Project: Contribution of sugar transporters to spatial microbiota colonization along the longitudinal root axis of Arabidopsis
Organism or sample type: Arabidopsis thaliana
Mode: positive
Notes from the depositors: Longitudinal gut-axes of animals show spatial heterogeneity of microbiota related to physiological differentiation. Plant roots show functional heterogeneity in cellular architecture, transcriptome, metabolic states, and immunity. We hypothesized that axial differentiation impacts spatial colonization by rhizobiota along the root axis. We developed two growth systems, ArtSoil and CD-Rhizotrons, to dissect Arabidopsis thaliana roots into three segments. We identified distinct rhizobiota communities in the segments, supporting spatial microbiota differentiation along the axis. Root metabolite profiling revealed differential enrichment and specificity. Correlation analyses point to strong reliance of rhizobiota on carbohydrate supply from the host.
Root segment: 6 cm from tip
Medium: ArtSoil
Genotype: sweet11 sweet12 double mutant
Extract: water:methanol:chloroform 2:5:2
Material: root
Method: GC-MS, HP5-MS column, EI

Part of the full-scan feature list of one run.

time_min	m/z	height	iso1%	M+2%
14.75	202.1	7.6e3	-	-
14.75	128.1	7.2e3	-	-
14.75	319.2	1.2e6	31	15
14.75	229.1	1.1e5	-	-
14.75	204.1	9.1e4	-	-
14.75	291.1	5.2e4	30	18
14.75	191.1	5.0e4	20	10
14.75	307.1	4.9e4	30	14
14.75	231.1	4.3e4	-	-
14.75	364.2	3.9e4	-	-
14.75	277.1	3.8e4	-	-
14.75	89.0	3.5e4	10	8
14.75	274.1	3.0e4	-	-
14.75	262.1	2.9e4	25	12
14.75	233.1	2.4e4	-	-
14.75	306.1	1.8e4	-	-
14.75	143.0	1.8e4	-	-
14.75	232.1	1.6e4	-	-
14.75	234.1	1.6e4	-	-
14.75	203.1	1.4e4	-	-
14.75	278.1	1.4e4	-	-
14.75	374.2	1.3e4	38	-
14.75	246.1	1.3e4	-	-
14.75	376.2	1.3e4	34	16
14.75	269.1	1.3e4	-	-
14.75	177.1	1.3e4	-	-
14.75	172.1	1.1e4	-	-
14.75	173.0	1.1e4	-	-
14.75	275.1	1.0e4	-	-
14.75	102.1	1.0e4	-	-
14.75	343.1	9.8e3	-	-
14.75	243.1	8.6e3	-	-
14.75	276.1	7.8e3	-	-
14.75	115.0	7.7e3	-	-
14.75	366.2	7.6e3	34	9
14.75	332.1	7.4e3	-	-
14.80	174.1	2.7e4	-	-
14.80	317.2	1.9e4	33	-
14.80	156.1	1.7e4	-	-
14.91	73.1	1.3e5	9	-
14.91	103.1	4.2e4	11	11
14.91	117.0	1.8e4	13	15
14.91	229.1	1.6e4	-	-
14.91	204.1	1.5e4	-	-
14.91	89.0	8.3e3	-	-
14.91	291.1	7.9e3	30	27
14.91	319.2	1.8e5	30	14
14.91	205.1	1.3e5	20	12
14.91	160.1	5.6e4	20	6
14.91	217.1	5.3e4	-	-
14.91	157.0	2.3e4	16	15
14.91	129.0	2.2e4	-	-
14.91	133.0	1.9e4	-	-
14.91	189.1	1.4e4	-	-
14.91	233.1	8.8e3	-	-
14.91	307.1	8.0e3	35	19
14.95	218.1	3.6e4	23	10
15.33	204.1	3.5e4	21	10
15.34	191.1	1.9e4	19	12
15.34	217.1	1.6e4	26	15
15.44	293.2	4.1e4	28	8
15.53	117.0	1.2e4	-	-
15.54	286.3	1.8e4	26	9
15.55	217.1	1.2e4	25	16
15.55	305.1	7.4e3	31	-
15.55	292.1	1.6e4	-	-
15.55	319.1	1.2e4	26	19
15.55	205.1	9.5e3	25	-
15.58	270.2	7.6e3	29	-
15.63	81.1	1.2e4	-	-
15.63	72.1	9.5e3	-	-
15.63	313.2	4.6e5	25	7
15.63	117.0	3.5e5	10	4
15.63	73.1	2.0e5	11	-
15.63	132.0	1.9e5	-	-
15.63	75.0	1.6e5	8	-
15.63	129.0	1.4e5	14	-
15.63	145.1	1.2e5	14	-
15.63	131.0	6.0e4	-	-
15.63	328.3	4.5e4	27	7
15.63	201.1	4.0e4	20	7
15.63	133.1	3.9e4	-	-
15.63	69.1	3.2e4	-	-
15.63	285.2	2.5e4	26	8
15.63	269.2	2.4e4	24	30
15.63	116.0	1.8e4	-	-
15.63	83.1	1.7e4	-	-
15.63	97.1	1.6e4	-	-
15.63	95.1	1.6e4	-	-
15.63	187.1	1.5e4	-	-
15.63	185.1	1.5e4	16	-
15.63	159.0	1.4e4	16	8
15.63	243.1	1.3e4	24	8
15.63	98.1	1.3e4	-	-
15.63	134.0	1.3e4	-	-
15.63	143.0	1.2e4	-	-
15.63	67.1	9.9e3	-	-
15.63	257.2	9.7e3	24	11
15.63	229.1	9.5e3	-	-
15.63	171.0	9.2e3	18	-
